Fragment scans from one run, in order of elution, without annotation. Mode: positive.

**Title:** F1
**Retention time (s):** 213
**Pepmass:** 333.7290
#Peak m/z, rel. int.
101.1101, 10.7
110.0773, 12.4
116.0739, 23.4
120.0716, 13.0
129.1036, 91.7
130.1066, 12.4
141.1060, 11.3
143.1190, 11.9
147.1171, 24.2
156.0751, 12.5
166.0656, 10.6
173.1204, 8.2
175.0957, 8.4
183.1515, 100.0
185.0904, 21.1
185.1655, 62.8
187.1479, 13.3
199.1779, 18.5
209.1241, 8.0
211.1458, 20.5
213.0414, 9.0
213.0875, 72.5
217.0912, 10.8
227.1425, 10.8
227.1805, 18.5
229.1201, 10.7
242.1933, 8.3
243.1895, 8.4
244.1675, 66.8
245.1657, 11.1
266.1132, 9.2
276.1384, 10.0
280.1697, 12.5
326.1620, 21.3
331.1925, 11.5
332.2114, 8.6
//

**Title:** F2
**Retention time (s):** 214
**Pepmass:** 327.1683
#Peak m/z, rel. int.
110.0777, 5.3
120.0836, 92.4
121.0880, 9.4
129.0795, 5.3
129.1059, 30.2
130.0678, 23.8
130.0901, 27.2
147.0803, 7.4
147.1166, 64.0
172.0753, 8.3
175.0886, 32.2
182.0657, 6.3
186.1179, 7.0
190.0874, 17.1
191.1246, 6.0
199.1783, 8.8
200.0742, 14.6
201.0732, 5.4
204.1360, 30.4
217.0905, 7.2
217.1337, 15.4
218.0816, 6.8
226.1546, 16.8
227.1397, 7.6
227.1630, 5.3
233.0309, 6.2
235.1069, 73.6
236.1110, 18.3
244.1660, 100.0
245.0990, 5.3
245.1701, 15.3
267.1523, 11.0
275.1685, 16.8
277.1280, 7.7
305.1309, 8.8
325.1776, 7.4
//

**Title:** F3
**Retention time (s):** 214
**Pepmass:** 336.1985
#Peak m/z, rel. int.
102.0589, 13.4
110.0680, 5.2
120.0730, 15.4
129.1065, 19.0
130.0511, 7.9
141.0939, 5.5
143.1214, 18.5
144.1192, 5.2
145.0660, 5.0
175.1308, 5.0
183.1104, 6.5
183.1492, 20.0
184.0779, 4.8
185.0961, 37.0
185.1567, 9.7
186.0901, 7.0
197.1326, 10.0
199.1442, 6.3
199.1822, 43.0
200.1856, 6.3
201.1318, 6.7
210.1338, 4.8
211.1399, 6.0
213.0889, 100.0
214.0800, 6.5
215.1329, 8.8
227.1018, 4.9
227.1738, 11.3
228.1724, 8.5
244.1637, 6.7
283.1429, 4.6
302.1281, 4.7
308.1744, 5.1
326.1579, 13.3
326.1940, 6.0
327.1680, 7.8
//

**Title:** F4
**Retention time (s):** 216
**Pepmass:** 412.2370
#Peak m/z, rel. int.
110.0732, 92.0
120.0823, 22.5
129.1043, 19.7
136.0760, 21.7
138.0693, 11.4
156.0793, 14.2
157.1359, 24.5
158.0974, 9.3
166.0658, 11.6
176.1081, 29.7
185.0974, 22.0
185.1265, 12.4
185.1671, 19.4
195.0863, 29.4
201.1271, 40.3
213.0900, 10.6
217.1382, 11.0
221.1335, 20.4
223.1578, 17.9
229.1221, 16.2
229.1578, 14.3
234.1240, 10.9
251.1461, 35.9
276.1385, 12.7
280.1387, 11.6
285.1993, 11.4
294.1609, 27.3
295.1714, 9.4
308.1687, 16.7
332.2084, 16.4
336.1696, 19.0
350.2154, 49.4
351.2196, 11.3
407.2393, 21.8
409.1792, 100.0
410.1719, 20.7
//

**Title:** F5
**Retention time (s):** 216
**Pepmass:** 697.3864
#Peak m/z, rel. int.
110.0746, 18.8
120.0835, 11.3
133.0677, 5.8
136.0799, 7.3
156.0790, 100.0
157.0750, 6.9
173.1358, 8.5
187.0968, 6.7
189.0917, 6.1
201.1260, 50.2
213.1545, 5.8
215.1361, 6.5
217.0922, 6.0
229.1205, 51.1
235.0995, 5.8
243.1122, 5.7
245.1113, 8.8
251.1486, 13.1
269.1633, 64.5
270.1626, 12.6
280.1358, 10.0
298.1410, 41.4
299.1230, 8.3
299.1540, 6.0
310.1599, 8.3
314.2105, 7.7
316.1509, 45.9
317.1513, 7.4
342.2014, 6.1
382.2368, 10.0
383.2250, 6.0
384.2206, 7.1
411.2252, 21.2
412.2310, 10.0
429.2283, 14.8
697.3906, 35.0
//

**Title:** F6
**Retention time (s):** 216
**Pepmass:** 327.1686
#Peak m/z, rel. int.
110.0722, 26.1
120.0830, 100.0
126.0303, 10.7
129.1049, 49.4
130.0629, 20.2
130.0913, 19.9
141.0632, 9.9
141.1076, 11.7
147.1023, 9.1
147.1193, 26.3
156.0872, 16.8
167.0955, 10.4
171.0807, 13.1
172.0671, 9.0
172.0809, 11.9
173.1281, 9.4
175.0942, 10.8
186.1307, 10.1
187.1121, 12.3
195.0842, 16.0
199.1817, 14.5
204.1366, 15.0
209.1212, 10.0
217.0987, 13.5
223.1559, 12.1
226.1559, 12.7
233.0288, 11.6
235.1083, 47.1
236.1096, 12.9
244.1628, 40.8
245.1343, 9.6
251.1540, 20.0
273.1115, 9.4
275.1635, 28.0
283.1996, 8.7
325.1683, 11.8
//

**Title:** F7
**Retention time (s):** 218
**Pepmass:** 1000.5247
#Peak m/z, rel. int.
106.0543, 16.2
203.1028, 72.2
209.0903, 17.0
215.1043, 12.9
215.1409, 13.2
227.1785, 20.9
229.1113, 17.0
243.1349, 20.9
314.1307, 12.8
328.1855, 37.0
332.1498, 17.9
342.2044, 29.7
344.1449, 46.0
441.2676, 13.7
443.2087, 92.3
444.2156, 29.5
445.2133, 16.3
455.2855, 18.6
457.2288, 52.1
471.2523, 17.3
472.2414, 12.5
528.3082, 49.2
556.2922, 100.0
557.2955, 57.2
558.3079, 16.2
570.3073, 25.9
669.3815, 43.2
670.3841, 34.4
685.3367, 40.3
686.3464, 28.3
699.3549, 17.9
700.3478, 14.9
798.4238, 62.0
799.4235, 25.5
800.4370, 22.0
1000.5150, 33.2
//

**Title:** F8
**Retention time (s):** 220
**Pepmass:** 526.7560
#Peak m/z, rel. int.
102.0578, 11.1
113.0726, 19.0
120.0840, 61.0
130.0650, 9.9
159.0909, 100.0
160.0929, 18.2
171.1500, 75.0
176.1070, 13.2
184.0734, 18.9
187.1066, 13.2
197.1284, 8.2
199.1093, 10.5
199.1453, 40.3
211.1469, 8.4
215.1441, 8.1
217.0813, 23.3
217.1195, 52.2
224.1065, 8.2
227.1780, 9.7
229.1176, 11.0
229.1568, 8.2
235.1084, 23.4
253.0974, 8.3
258.1570, 8.2
263.1051, 15.3
270.1097, 62.5
271.1121, 20.4
277.1163, 15.1
286.1572, 11.1
288.1299, 19.4
364.1513, 14.7
368.1266, 8.0
385.1475, 18.2
386.1327, 31.7
403.1616, 36.9
522.2238, 9.5
//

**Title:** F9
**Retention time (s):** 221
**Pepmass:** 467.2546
#Peak m/z, rel. int.
110.0733, 6.4
116.0752, 5.6
120.0845, 9.6
129.1045, 8.5
130.0599, 9.5
130.0885, 7.3
136.0763, 6.4
147.1134, 11.7
156.0779, 9.0
157.1361, 87.2
158.1394, 16.1
159.0943, 100.0
159.1340, 5.6
160.0943, 12.4
184.0772, 5.6
189.0927, 13.1
199.0712, 11.1
201.1234, 7.2
217.0834, 15.4
228.0964, 6.1
229.1212, 10.5
246.1243, 16.8
247.0660, 5.4
248.0958, 6.1
260.1981, 16.8
268.0873, 5.2
272.1753, 12.5
274.1166, 12.3
286.1033, 27.2
300.1444, 6.3
304.1090, 17.4
375.1342, 6.3
417.1914, 5.5
444.2001, 5.3
446.2715, 7.7
462.1991, 6.0
//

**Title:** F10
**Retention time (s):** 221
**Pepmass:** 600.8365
#Peak m/z, rel. int.
115.0946, 9.7
120.0832, 35.4
136.0779, 12.8
143.1198, 28.2
159.0935, 10.2
167.0845, 9.7
169.1346, 8.9
171.1152, 48.7
185.0935, 15.5
187.1113, 10.0
195.1091, 8.1
199.1838, 13.0
201.1292, 15.7
212.1384, 9.8
213.1647, 16.4
215.1399, 16.9
227.1757, 10.8
229.1534, 13.4
230.1171, 11.6
242.1128, 10.1
242.1438, 9.2
243.1243, 10.5
256.1301, 100.0
257.1344, 12.9
258.1392, 7.9
270.1812, 8.0
271.1799, 10.1
273.1542, 74.9
279.1308, 8.3
280.1652, 10.9
298.1708, 14.3
314.1579, 10.7
318.1696, 9.0
397.2301, 15.8
568.3516, 8.4
594.3317, 10.3
//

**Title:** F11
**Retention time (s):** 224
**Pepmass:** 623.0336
#Peak m/z, rel. int.
125.9916, 3.3
201.1415, 4.5
204.9762, 3.9
217.1187, 6.1
229.1342, 4.1
257.1281, 6.1
269.9395, 4.3
274.9358, 4.3
289.9412, 6.7
290.9271, 4.6
291.9381, 4.8
331.9536, 13.5
351.9600, 8.7
352.9441, 3.2
353.9536, 5.3
391.9757, 4.0
393.9675, 20.0
395.9674, 3.4
411.9818, 3.5
413.9774, 14.0
415.9736, 13.2
416.9571, 3.3
455.9871, 20.2
457.9847, 4.9
475.9943, 19.6
476.9909, 3.7
477.9889, 37.7
478.9910, 5.4
540.0068, 100.0
541.0104, 11.1
558.0189, 34.9
559.0170, 3.2
623.0327, 89.1
//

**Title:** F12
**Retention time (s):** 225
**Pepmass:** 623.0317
#Peak m/z, rel. int.
125.9952, 4.7
168.0030, 3.6
201.1387, 6.4
204.9768, 3.9
217.1166, 5.7
229.1329, 5.8
245.9383, 3.6
247.9369, 4.0
257.1296, 7.5
269.9328, 4.0
274.9292, 4.6
287.9452, 6.7
289.9441, 5.5
290.9264, 4.4
291.9391, 4.5
329.9591, 5.7
331.9522, 12.8
333.9486, 4.0
351.9606, 11.4
353.9514, 6.4
373.9616, 5.0
393.9691, 24.7
395.9618, 4.7
413.9772, 16.8
415.9727, 12.8
416.9635, 3.6
455.9883, 16.4
457.9796, 9.3
475.9916, 23.4
477.9891, 41.9
478.9870, 6.5
540.0061, 100.0
541.0091, 10.8
558.0147, 27.2
559.0241, 4.4
623.0317, 85.6
//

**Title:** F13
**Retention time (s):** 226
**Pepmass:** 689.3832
#Peak m/z, rel. int.
120.0841, 17.7
129.1029, 15.9
136.0823, 11.4
159.0916, 34.2
171.1180, 13.8
199.1463, 10.2
201.1266, 21.8
211.1452, 12.2
215.1404, 100.0
216.1483, 12.4
217.0841, 26.5
219.1136, 11.9
229.1174, 38.2
230.1188, 12.0
233.1682, 56.3
234.1397, 10.3
234.1728, 12.6
243.1332, 24.9
245.0847, 19.0
245.1122, 20.1
247.1467, 10.8
255.1451, 12.0
261.1546, 44.8
272.1714, 19.8
286.1208, 12.6
312.1466, 12.4
316.1488, 13.5
328.2038, 10.0
330.1721, 20.1
331.1622, 13.8
340.1805, 13.5
342.1689, 10.6
362.1715, 20.3
378.1355, 10.0
411.2261, 10.0
430.2098, 11.5
//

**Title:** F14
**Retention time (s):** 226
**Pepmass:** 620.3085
#Peak m/z, rel. int.
125.9941, 3.7
201.1409, 6.9
217.1183, 7.5
229.1322, 5.6
245.9403, 3.2
257.1267, 9.0
287.9460, 3.5
289.9444, 5.7
290.9259, 4.3
291.9346, 3.5
331.9522, 11.3
333.9506, 3.2
351.9592, 7.6
352.9417, 4.2
353.9556, 3.5
373.9639, 3.2
393.9691, 20.2
413.9774, 15.3
415.9706, 11.3
416.9551, 3.7
455.9867, 20.0
457.9831, 6.6
475.9930, 22.4
477.9879, 39.4
478.9873, 5.4
540.0048, 100.0
541.0121, 11.8
558.0190, 34.1
559.0187, 4.0
//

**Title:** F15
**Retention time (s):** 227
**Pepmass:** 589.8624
#Peak m/z, rel. int.
129.1068, 14.5
167.0849, 4.3
169.1347, 7.0
183.1195, 3.8
183.1526, 4.4
185.1687, 4.2
187.1080, 100.0
188.1126, 6.8
197.1288, 12.6
199.1859, 3.6
201.1221, 4.3
215.1413, 5.5
217.0774, 3.8
217.1205, 5.1
228.1297, 3.9
229.1213, 7.3
229.1544, 3.5
242.1848, 6.9
243.1327, 6.1
244.0952, 4.5
249.1294, 5.1
310.2028, 3.4
326.1799, 3.1
357.1761, 4.9
425.2367, 8.8
440.2190, 3.2
442.2226, 5.1
468.3119, 6.2
553.2990, 9.6
587.2505, 3.0
//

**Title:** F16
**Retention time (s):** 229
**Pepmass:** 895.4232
#Peak m/z, rel. int.
148.0638, 16.8
159.0935, 100.0
160.0969, 19.8
171.1365, 14.5
199.1487, 34.9
200.1418, 15.2
217.0880, 16.7
235.1062, 10.9
255.1683, 8.9
260.1381, 11.8
263.1103, 12.2
270.1147, 13.3
271.1069, 14.5
288.1337, 22.6
295.1267, 41.6
359.1494, 10.6
364.1418, 11.6
369.1900, 12.3
385.1559, 27.3
385.2188, 40.3
386.1395, 30.5
386.2265, 11.0
387.2110, 9.5
403.1621, 56.5
404.1715, 18.5
410.1620, 13.7
442.2404, 12.2
463.2297, 10.2
486.2741, 20.8
511.2018, 23.3
550.2282, 16.7
601.2802, 15.7
602.2996, 10.7
697.2712, 23.1
698.2941, 17.5
703.3405, 9.7
//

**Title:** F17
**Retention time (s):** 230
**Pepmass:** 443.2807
#Peak m/z, rel. int.
110.0744, 14.4
162.1049, 7.8
166.0655, 27.8
167.0664, 4.4
169.1371, 41.0
173.1269, 4.0
183.1528, 4.3
185.1671, 6.1
197.1329, 20.5
199.1301, 5.4
199.1808, 51.2
200.1830, 6.0
201.1263, 7.2
207.1246, 49.4
212.1459, 3.7
213.1636, 5.5
214.1532, 4.7
227.1798, 6.8
228.1710, 5.4
229.1550, 62.8
230.1576, 6.0
235.0593, 4.7
235.1187, 100.0
236.1226, 12.9
244.1257, 3.8
263.1164, 4.3
294.1821, 7.8
306.1871, 3.8
334.1781, 9.6
348.1527, 4.1
348.1931, 4.7
349.2147, 5.0
366.2101, 13.5
403.2445, 3.8
431.2285, 9.5
441.2477, 3.8
//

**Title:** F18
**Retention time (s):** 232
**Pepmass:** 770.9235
#Peak m/z, rel. int.
319.2416, 3.3
335.2374, 8.3
337.2510, 15.1
338.2544, 3.5
353.2454, 3.4
460.2513, 15.4
461.2554, 3.8
462.2656, 100.0
463.2686, 27.0
464.2656, 7.6
478.2608, 26.9
479.2640, 8.5
480.2755, 44.0
481.2790, 11.8
496.2714, 41.7
497.2744, 10.9
498.2862, 30.5
499.2915, 7.8
514.2823, 21.2
515.2842, 5.6
516.2961, 12.0
//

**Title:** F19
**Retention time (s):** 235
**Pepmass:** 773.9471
#Peak m/z, rel. int.
337.2514, 16.0
338.2542, 3.9
462.2656, 100.0
463.2690, 28.3
464.2677, 8.7
480.2764, 42.5
481.2792, 12.4
482.2769, 4.0
498.2869, 28.0
499.2892, 8.6
516.2976, 10.7
517.3018, 3.5
//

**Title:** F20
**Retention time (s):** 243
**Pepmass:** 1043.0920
#Peak m/z, rel. int.
337.2558, 5.3
462.2668, 73.4
463.2665, 20.9
464.2701, 8.3
480.2757, 66.0
481.2802, 19.3
482.2760, 7.7
498.2863, 78.7
499.2893, 23.5
500.2940, 8.3
516.2979, 54.6
517.3031, 15.5
518.2968, 6.2
520.2651, 6.5
533.3304, 4.7
538.1502, 4.4
538.2809, 100.0
539.2847, 31.7
540.2833, 9.2
1013.5817, 4.6
1031.5951, 48.8
1032.6011, 33.9
1033.6013, 14.9
1034.5831, 4.1
//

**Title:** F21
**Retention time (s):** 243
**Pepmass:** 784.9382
#Peak m/z, rel. int.
337.2536, 16.8
338.2510, 3.9
395.2512, 4.4
413.2659, 9.4
462.1672, 3.3
462.2649, 93.4
463.2700, 28.7
464.2722, 9.1
480.2780, 37.8
481.2798, 10.9
482.2827, 3.3
484.2480, 4.8
498.2863, 22.5
499.2834, 8.1
502.2624, 8.6
503.2641, 3.1
516.2966, 8.1
517.3063, 4.5
520.2672, 23.1
521.2690, 6.6
538.2806, 100.0
539.2823, 36.5
540.2806, 12.6
//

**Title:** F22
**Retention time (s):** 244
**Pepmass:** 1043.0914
#Peak m/z, rel. int.
337.2512, 6.1
413.2601, 3.0
462.2680, 71.6
463.2699, 23.1
464.2592, 5.9
480.2767, 75.0
481.2818, 20.6
482.2754, 7.4
498.2877, 82.6
499.2901, 24.5
500.2890, 9.9
516.2986, 56.1
517.3018, 16.9
518.3022, 6.4
520.2720, 8.0
533.3181, 5.2
538.2814, 100.0
539.2838, 33.7
540.2852, 13.4
1013.5934, 3.3
1014.5883, 3.3
1031.5981, 46.7
1032.5945, 30.1
1033.5980, 14.7
1034.5952, 4.7
1035.5900, 3.1
//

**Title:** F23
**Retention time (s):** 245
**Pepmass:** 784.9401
#Peak m/z, rel. int.
337.2478, 16.9
338.2542, 3.7
395.2543, 4.1
413.2664, 11.2
462.2661, 88.4
463.2690, 24.2
464.2681, 6.8
480.1841, 3.5
480.2758, 36.8
481.2801, 10.2
482.2826, 3.1
498.2905, 21.4
499.2910, 6.5
502.2537, 10.3
516.2992, 7.7
520.2684, 24.2
521.2730, 6.4
538.2811, 100.0
539.2830, 32.2
540.2866, 8.5
//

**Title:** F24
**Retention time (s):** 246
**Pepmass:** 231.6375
#Peak m/z, rel. int.
105.0723, 8.1
107.0885, 7.8
108.0157, 44.6
126.0035, 16.5
126.0244, 100.0
128.0121, 8.7
129.0738, 9.0
133.1044, 11.5
141.0749, 7.5
142.0708, 10.1
143.0867, 14.1
145.1062, 25.6
147.0973, 8.2
147.1206, 16.6
155.0892, 9.8
157.1043, 15.8
158.1077, 9.4
159.0863, 8.2
159.1189, 13.7
169.1023, 16.7
171.1285, 11.8
181.0980, 14.1
183.1194, 7.2
184.1222, 8.1
186.1348, 12.2
187.1479, 12.3
195.1162, 16.7
197.1346, 13.3
199.1531, 18.3
209.1326, 12.8
211.1398, 13.6
212.1425, 8.0
213.1628, 13.8
223.1501, 13.1
225.1613, 17.2
227.1528, 10.4
//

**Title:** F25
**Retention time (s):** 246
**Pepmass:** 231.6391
#Peak m/z, rel. int.
105.0713, 11.3
111.0723, 7.3
117.0727, 9.4
119.0888, 9.5
121.1021, 8.2
125.0925, 6.4
125.9954, 7.9
126.0239, 100.0
127.0251, 13.0
128.0667, 12.5
130.0775, 6.9
131.0886, 12.3
133.1021, 7.1
135.1280, 10.8
143.0891, 22.7
145.1047, 20.5
146.1077, 7.1
147.1166, 8.9
155.0830, 8.3
157.1028, 20.4
159.1150, 10.6
161.1341, 7.7
168.0869, 7.5
171.1208, 17.4
172.1208, 6.5
183.1122, 6.7
195.1118, 9.5
197.1348, 23.6
199.1425, 17.4
200.1436, 9.2
201.1685, 10.5
209.1316, 9.5
211.1474, 14.3
225.1641, 15.1
227.1396, 7.9
227.1788, 13.1
//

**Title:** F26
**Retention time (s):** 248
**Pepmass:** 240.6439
#Peak m/z, rel. int.
105.0741, 6.0
108.0135, 10.8
109.1047, 4.6
121.1042, 12.9
126.0253, 100.0
128.0247, 5.4
130.0756, 4.4
131.0867, 9.1
143.0858, 10.4
145.1031, 21.1
146.1087, 8.7
147.1199, 6.2
155.0881, 5.8
157.1066, 11.8
159.1196, 16.0
161.1365, 5.6
171.1205, 17.5
173.1350, 5.1
181.1023, 7.5
182.1063, 4.7
183.1182, 7.5
184.1216, 4.3
185.1315, 9.5
195.1139, 8.4
196.1242, 7.4
197.1369, 9.3
198.1386, 4.6
199.1499, 25.7
201.1646, 9.0
209.1382, 10.0
211.1530, 9.9
212.1522, 4.6
213.1622, 19.5
222.1385, 5.2
227.1799, 13.3
237.1552, 4.5
//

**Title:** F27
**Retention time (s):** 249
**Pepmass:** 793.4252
#Peak m/z, rel. int.
126.0294, 4.1
208.0676, 3.7
227.1455, 3.3
319.2513, 3.9
337.2523, 26.0
338.2535, 6.4
413.2730, 3.6
462.2668, 100.0
463.1653, 3.1
463.2695, 38.1
464.2663, 9.8
480.2745, 40.2
481.2716, 12.9
482.2762, 4.9
498.2943, 14.3
499.2867, 5.8
500.2093, 15.6
501.2129, 5.8
502.2231, 4.0
502.2447, 5.1
516.2970, 8.6
517.3133, 4.2
518.2139, 7.3
520.2744, 4.5
521.2517, 3.2
538.2822, 24.5
539.2737, 3.9
554.2514, 7.6
//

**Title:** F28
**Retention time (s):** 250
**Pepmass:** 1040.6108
#Peak m/z, rel. int.
337.2516, 5.1
462.2679, 65.8
463.2674, 25.3
464.2681, 11.4
465.2738, 4.9
480.2770, 77.7
481.2802, 22.9
482.2841, 8.6
483.2802, 3.2
498.2872, 79.8
499.2892, 25.3
500.2910, 10.3
501.2887, 3.3
516.2973, 51.6
517.3042, 14.3
518.2983, 6.7
519.2978, 3.7
520.2712, 8.6
533.3185, 5.6
538.2792, 100.0
539.2850, 31.6
540.2792, 8.8
1013.5825, 5.0
1014.5838, 3.4
1031.5950, 61.7
1032.6006, 35.5
1033.5974, 14.5
1034.6012, 7.3
//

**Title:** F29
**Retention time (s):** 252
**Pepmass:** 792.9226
#Peak m/z, rel. int.
275.1002, 8.9
319.2409, 4.7
337.2521, 20.2
462.1792, 4.3
462.2664, 100.0
463.2693, 26.6
464.2531, 6.9
480.2762, 34.1
481.2825, 7.6
498.2901, 18.7
499.2862, 3.6
500.2163, 12.9
502.2617, 3.2
516.2909, 6.2
517.3065, 3.1
518.2240, 3.2
520.2708, 3.3
538.2766, 21.9
539.2815, 3.3
554.2408, 4.8
560.2543, 3.1
//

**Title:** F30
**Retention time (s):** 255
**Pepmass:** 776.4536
#Peak m/z, rel. int.
319.2408, 3.1
337.2514, 17.9
338.2552, 5.1
462.2654, 100.0
463.2699, 32.0
464.2660, 10.4
480.2763, 45.8
481.2805, 15.5
482.2786, 5.3
498.2868, 25.9
499.2896, 9.4
516.2963, 9.5
517.3026, 3.2
//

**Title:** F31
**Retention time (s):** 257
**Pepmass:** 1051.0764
#Peak m/z, rel. int.
337.2455, 4.3
338.2582, 3.5
462.2650, 62.5
463.2729, 15.3
464.2718, 4.8
480.1627, 4.6
480.2772, 50.1
481.2193, 3.6
481.2821, 16.0
482.2751, 5.1
498.2871, 61.3
499.2916, 19.0
500.2646, 3.9
500.2986, 7.0
516.2977, 45.4
517.2484, 3.6
517.3049, 14.6
518.3018, 5.0
520.2706, 6.3
533.3234, 11.0
538.2817, 100.0
539.2834, 24.7
540.2791, 6.7
560.2600, 3.3
1031.5944, 22.2
1032.5924, 15.8
1033.5223, 6.6
1033.6052, 7.6
1034.5449, 5.5
//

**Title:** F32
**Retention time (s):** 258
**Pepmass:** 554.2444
#Peak m/z, rel. int.
104.1045, 1.3
107.0956, 0.9
114.0545, 0.9
126.0259, 1.8
133.1051, 0.9
146.0999, 0.9
148.0020, 1.4
176.0685, 0.9
176.1209, 1.0
181.0497, 1.0
184.0754, 5.5
211.1504, 1.4
215.1161, 0.9
244.0747, 1.1
284.0537, 0.9
309.2592, 1.7
325.2297, 1.0
327.2240, 1.9
327.2677, 2.1
345.2827, 1.2
377.2289, 4.7
378.2623, 1.3
379.1769, 0.9
484.2487, 2.2
500.1842, 1.8
502.2672, 1.3
518.2332, 3.9
519.1887, 0.9
520.2410, 1.3
522.2486, 0.9
536.1201, 1.3
536.2347, 11.7
537.2404, 2.8
538.2411, 3.7
552.2863, 1.2
554.2438, 100.0
//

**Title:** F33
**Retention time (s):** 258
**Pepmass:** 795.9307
#Peak m/z, rel. int.
227.1412, 4.0
319.2421, 4.7
337.2476, 15.1
338.2510, 3.8
352.1424, 3.1
413.2677, 6.9
414.2736, 4.1
462.2653, 100.0
463.2728, 33.0
464.2699, 10.8
465.2718, 3.0
480.2798, 31.8
481.2384, 4.1
481.2768, 7.5
482.2823, 3.2
484.2605, 5.3
498.2899, 17.1
499.2961, 5.7
500.2169, 14.8
502.2515, 6.7
516.2982, 6.6
517.3081, 3.1
518.2308, 3.8
520.2732, 18.6
521.2753, 8.4
538.1953, 5.1
538.2806, 67.7
539.2801, 18.9
540.2848, 7.4
554.2361, 5.1
560.2682, 10.9
//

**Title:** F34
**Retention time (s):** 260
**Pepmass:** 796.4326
#Peak m/z, rel. int.
227.1465, 5.5
319.2462, 5.2
337.2540, 26.3
338.2569, 8.0
352.1598, 4.8
395.2609, 6.0
413.2229, 4.2
413.2628, 14.9
414.2781, 5.1
462.2658, 100.0
463.2732, 27.8
464.2639, 8.8
480.1974, 4.6
480.2776, 29.5
481.2837, 10.7
484.2412, 5.1
498.2836, 21.2
499.2912, 7.1
500.1746, 4.1
500.2157, 8.7
502.2625, 16.9
516.2552, 4.1
516.3056, 6.4
518.2297, 8.4
519.2492, 5.3
520.2692, 23.9
521.2426, 6.2
521.2786, 4.8
538.2792, 84.2
539.2835, 38.0
540.2753, 14.0
541.2849, 4.9
554.2405, 8.3
560.1911, 5.8
560.2623, 26.3
561.2844, 7.5
//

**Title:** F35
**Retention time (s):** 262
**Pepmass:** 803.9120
#Peak m/z, rel. int.
148.0029, 6.0
159.1018, 7.4
159.1227, 5.0
227.1145, 6.2
263.1105, 5.4
299.1698, 5.4
337.2212, 10.7
337.2479, 14.6
338.2533, 6.3
395.2696, 6.2
456.2584, 6.8
462.2669, 100.0
463.2661, 14.7
464.2674, 7.5
480.2757, 35.2
481.2653, 13.8
483.2844, 6.8
498.2752, 17.2
500.2131, 8.4
502.2489, 10.0
516.2855, 11.3
518.2277, 7.2
520.2718, 18.4
521.2372, 5.7
538.1872, 7.6
538.2753, 59.2
539.2708, 19.5
540.2711, 7.5
543.2430, 5.0
554.2578, 9.4
555.2430, 4.9
560.1866, 11.6
560.2642, 31.1
561.2318, 6.3
561.2831, 6.2
580.1988, 5.3
//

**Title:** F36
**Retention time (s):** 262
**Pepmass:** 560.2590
#Peak m/z, rel. int.
104.0901, 2.5
105.1200, 2.2
126.0079, 3.2
126.0298, 4.0
138.0249, 8.7
170.0496, 6.6
184.0605, 2.2
189.1372, 2.2
199.1540, 2.2
211.1450, 3.3
217.1039, 2.4
227.0927, 3.3
227.1439, 4.8
227.1806, 3.0
235.1153, 2.5
253.1792, 2.3
255.1844, 2.5
256.1337, 2.5
264.1252, 2.3
319.2451, 5.4
337.2547, 12.5
338.2512, 3.5
345.1584, 2.7
504.2230, 2.8
506.2512, 3.1
522.2359, 3.3
524.2051, 2.2
524.2501, 3.6
539.2537, 2.3
542.2576, 3.9
554.2053, 2.2
554.2474, 2.7
555.2456, 4.7
558.1149, 2.5
558.2426, 3.8
560.2629, 100.0
//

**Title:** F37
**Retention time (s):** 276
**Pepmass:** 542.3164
#Peak m/z, rel. int.
126.0253, 16.9
145.1041, 11.5
157.1048, 18.2
159.1231, 29.5
173.1345, 12.5
184.0709, 13.6
185.1340, 10.7
197.1316, 11.5
199.1464, 15.9
208.0651, 15.1
209.1321, 16.6
211.1503, 15.9
213.1667, 22.9
223.1494, 11.2
225.1626, 26.5
227.1470, 19.0
227.1741, 20.2
234.0793, 47.4
236.0923, 18.4
253.1965, 100.0
254.1953, 35.4
255.1950, 11.1
271.2033, 36.2
293.2305, 12.2
307.2396, 23.0
335.2295, 24.4
337.2478, 21.6
363.2674, 25.0
443.3006, 14.1
460.2513, 36.2
461.2643, 11.9
461.3240, 15.2
462.2634, 20.3
488.2850, 23.2
539.2560, 35.2
540.2510, 19.9
//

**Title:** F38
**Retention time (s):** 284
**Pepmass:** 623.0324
#Peak m/z, rel. int.
125.9941, 4.5
269.9392, 4.6
287.9442, 4.1
289.9410, 7.3
290.9261, 4.0
291.9391, 4.1
329.9586, 4.3
331.9547, 12.1
333.9480, 4.1
351.9605, 8.0
353.9545, 4.9
373.9667, 4.2
393.9688, 21.6
395.9673, 4.0
413.9760, 13.6
415.9724, 13.4
455.9857, 19.2
457.9842, 6.0
475.9924, 25.1
477.9893, 38.6
478.9904, 4.1
540.0062, 100.0
541.0092, 13.3
558.0169, 34.4
559.0170, 4.2
623.0314, 99.2
//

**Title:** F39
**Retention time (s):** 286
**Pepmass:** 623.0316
#Peak m/z, rel. int.
125.9943, 3.6
269.9378, 4.7
287.9465, 4.7
289.9431, 6.1
290.9285, 4.5
291.9395, 5.1
331.9537, 10.3
351.9590, 8.5
353.9546, 3.8
373.9653, 3.8
393.9704, 22.9
413.9776, 13.3
415.9709, 14.5
455.9857, 17.6
457.9844, 6.3
475.9917, 22.0
477.9894, 34.8
478.9815, 4.8
540.0045, 100.0
541.0074, 12.2
558.0160, 30.0
559.0191, 3.9
623.0322, 98.4
//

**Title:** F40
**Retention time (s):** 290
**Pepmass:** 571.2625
#Peak m/z, rel. int.
118.0897, 1.5
142.0002, 1.3
184.0709, 1.2
381.2896, 2.2
399.3305, 2.2
400.3225, 1.5
413.3102, 1.3
431.3115, 1.2
439.3198, 5.0
440.3189, 1.2
455.2837, 2.1
457.3297, 18.5
458.3060, 4.0
458.3341, 4.4
473.2899, 2.4
475.2816, 6.4
475.3375, 38.2
476.2662, 1.7
476.3448, 15.5
477.3548, 1.2
491.2818, 2.3
491.3130, 1.9
517.2293, 3.6
534.2921, 1.5
535.2415, 3.0
537.2696, 1.8
551.2374, 1.9
553.1365, 1.4
553.1663, 1.6
553.2534, 17.1
554.2566, 4.5
555.2512, 1.9
569.2634, 1.2
571.2598, 100.0
//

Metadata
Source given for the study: animalia
Mass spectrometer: maXis
Preparation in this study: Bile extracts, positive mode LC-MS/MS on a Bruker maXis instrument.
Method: positive mode LC-MS/MS, maXis
Material: bile
Project: Bile Extracts from over 1600 animals Positive mode
